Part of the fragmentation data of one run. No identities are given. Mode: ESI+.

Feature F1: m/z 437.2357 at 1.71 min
54.013/1
94.126/1
149.023/2
305.938/1
437.235/100

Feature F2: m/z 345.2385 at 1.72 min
69.070/4
96.081/5
114.091/100
115.076/2
132.102/17
214.143/2
227.174/7
228.159/58
229.162/4
245.185/16
327.228/20

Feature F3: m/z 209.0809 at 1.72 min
121.065/3
133.065/2
135.080/2
145.065/3
148.052/9
163.075/100
164.079/20
191.070/50
192.073/12
209.081/3

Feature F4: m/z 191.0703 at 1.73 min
64.996/2
105.070/3
121.065/6
133.065/4
135.080/4
145.065/6
148.052/23
149.060/3
163.075/100
164.079/6
191.070/18

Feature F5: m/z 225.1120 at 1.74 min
93.070/4
121.065/5
135.080/8
137.012/10
146.996/5
150.067/10
151.075/100
152.080/6
162.067/21
163.075/8
164.083/12
165.007/33
165.054/4
165.091/58
166.007/5
167.070/42
168.078/27
176.083/8
180.078/10
181.086/57
182.091/6
183.101/5
192.078/9
193.086/32
194.092/7
195.101/31
210.089/14
225.111/16

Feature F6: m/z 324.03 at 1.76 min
61.011/7
62.019/7
109.065/4
118.943/10
132.958/5
136.953/5
150.952/4
155.988/7
159.945/8
170.974/6
175.958/6
177.956/100
178.946/23
188.985/17
189.992/72
195.966/21
196.956/5
208.002/7
217.987/29
228.929/32
230.995/16
245.930/18
246.938/26
263.941/23

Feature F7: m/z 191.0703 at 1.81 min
105.070/3
121.065/6
133.065/5
135.080/4
145.065/6
148.052/22
149.060/3
163.075/100
164.079/6
191.070/11

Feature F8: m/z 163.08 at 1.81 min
55.935/3
63.912/2
63.916/2
84.960/100
102.971/9
105.070/3
107.086/2
113.964/2
121.065/4
134.979/3
135.080/3
145.065/3
148.052/10

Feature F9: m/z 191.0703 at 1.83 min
61.011/3
91.054/2
103.054/2
105.070/5
121.065/7
133.065/6
135.080/6
145.065/6
148.052/26
149.055/5
150.951/2
162.068/2
163.075/100
164.079/18
191.070/10

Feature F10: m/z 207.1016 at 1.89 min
105.034/3
133.065/3
147.080/3
151.075/3
161.060/7
162.067/3
163.075/4
174.068/2
175.076/4
176.083/95
177.055/10
177.088/11
184.969/4
192.078/15
207.102/100

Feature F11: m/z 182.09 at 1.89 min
91.055/7
95.050/4
106.042/4
107.050/4
108.057/3
109.065/4
120.057/4
121.065/4
123.044/8
136.052/11
137.060/22
138.068/18
139.071/3
148.052/100
149.055/15
151.039/8
151.076/2
165.054/3
166.062/23
167.066/5
182.089/88

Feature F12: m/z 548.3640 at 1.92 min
87.044/5
89.060/100
133.086/28
205.178/3

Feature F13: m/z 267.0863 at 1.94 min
71.013/9
79.022/4
109.065/5
133.028/18
137.060/12
144.947/7
155.070/8
165.054/32
167.070/11
179.070/6
181.049/100
182.054/5
197.080/16
207.065/12

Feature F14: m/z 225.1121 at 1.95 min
62.019/5
91.055/5
121.065/6
135.080/6
137.012/12
146.996/7
150.067/8
151.075/100
152.078/6
162.067/20
164.083/5
165.007/39
165.054/6
165.091/49
166.008/5
167.070/40
168.078/27
176.083/9
181.086/93
182.089/10
183.102/6
192.078/8
193.086/29
194.093/6
195.102/8
207.065/6
210.088/11
225.112/14

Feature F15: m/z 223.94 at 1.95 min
55.935/11
61.011/10
62.019/100
71.930/16
72.938/9
90.948/13
93.070/7
105.917/7
118.925/11
121.065/6
134.956/7
137.012/8
150.951/6
151.075/45
151.959/5
155.975/12
162.067/10
165.007/33
165.055/10
165.091/24
167.070/18
168.078/14
177.956/6
178.946/5
181.086/62
192.077/9
193.086/16
195.102/5

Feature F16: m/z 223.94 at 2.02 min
55.935/13
61.011/9
62.019/100
71.930/17
72.938/8
87.907/7
89.940/5
90.948/12
93.070/8
105.917/8
118.925/12
121.065/7
134.956/6
136.935/3
137.012/10
146.996/5
150.951/7
151.075/3
151.959/7
155.975/13
165.007/35
165.054/11
177.956/9
178.946/3
181.086/11
183.018/3
192.078/3
196.957/3

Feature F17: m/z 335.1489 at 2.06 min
157.011/9
171.044/3
171.080/10
197.096/2
199.075/100
200.079/4
231.065/12
239.106/10
251.123/2
257.045/3
257.117/10
257.188/3
259.095/3
275.202/3

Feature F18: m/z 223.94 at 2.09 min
62.019/14
107.049/37
135.044/16
162.031/17
163.039/60
164.042/8
165.006/4
167.070/3
179.034/10
179.070/3
180.041/3
190.026/83
191.030/14
195.065/12
207.028/17
208.036/100
209.040/16

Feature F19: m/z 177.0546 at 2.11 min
103.055/14
105.070/2
107.049/4
121.065/12
131.049/9
149.060/100
150.063/5
177.055/31

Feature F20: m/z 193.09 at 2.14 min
61.011/3
91.054/2
105.070/8
115.054/2
118.041/3
133.065/100
134.068/5
135.044/3
135.080/4
147.117/3
149.060/3
150.067/3
161.060/37
162.065/3
165.091/11
175.112/2
178.062/8
188.924/3

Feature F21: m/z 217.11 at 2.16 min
55.055/6
61.011/13
64.930/4
79.022/2
83.050/11
83.086/3
85.065/3
87.044/3
89.060/5
101.060/8
111.044/40
127.075/5
129.054/6
139.000/7
155.070/63
156.073/3
157.011/100
157.065/3
173.081/24
174.084/2
174.985/4
217.106/14

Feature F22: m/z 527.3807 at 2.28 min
96.081/5
113.108/4
114.092/100
115.076/2
115.095/3
132.102/4
169.134/3
209.165/7
226.191/3
227.175/8
228.159/39
229.162/2
245.186/9
322.248/5
340.259/5
341.243/16
358.270/7
453.344/3
454.327/2

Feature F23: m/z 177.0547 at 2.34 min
103.055/12
105.070/3
107.049/3
121.065/10
131.049/7
149.060/100
150.063/5
177.055/15

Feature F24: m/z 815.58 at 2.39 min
64.158/3
815.580/100

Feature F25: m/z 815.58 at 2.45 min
678.182/1
771.713/1
815.580/100

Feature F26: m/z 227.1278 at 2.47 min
55.055/7
57.034/5
65.013/6
67.055/18
69.070/24
71.050/7
79.055/44
81.070/34
83.049/9
83.086/5
91.055/5
93.070/60
95.086/24
97.065/10
107.049/9
107.086/20
111.117/10
119.086/14
121.065/6
121.101/100
122.105/7
131.086/7
135.117/25
139.112/25
145.101/18
149.096/6
163.111/18
167.004/6

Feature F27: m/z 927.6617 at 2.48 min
927.661/100

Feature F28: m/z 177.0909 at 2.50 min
91.055/2
115.054/1
117.070/8
121.065/15
128.951/1
131.049/1
133.065/1
145.065/4
146.073/40
147.081/5
149.060/2
149.096/3
162.067/7
177.091/100

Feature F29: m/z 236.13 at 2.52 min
55.935/2
95.086/2
117.070/5
119.086/2
121.065/8
145.065/3
146.073/24
147.080/4
149.096/2
151.075/5
161.132/3
162.067/4
177.091/70
178.094/3
183.911/3
192.994/3
194.974/4
204.102/3
212.985/2
213.923/3
220.096/2
221.105/4
236.128/100

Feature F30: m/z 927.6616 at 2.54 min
64.357/2
64.361/3
927.660/100

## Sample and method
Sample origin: Euphorbiaceae
Acquired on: Q-Exactive Plus
Preparation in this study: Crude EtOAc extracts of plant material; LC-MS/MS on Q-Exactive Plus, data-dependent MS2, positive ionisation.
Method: Q-Exactive Plus, ddMS2, positive mode
Setting: New Caledonia
Material: plant crude extract
Extract: ethyl acetate
Title: New Caledonian Euphorbiaceae part2
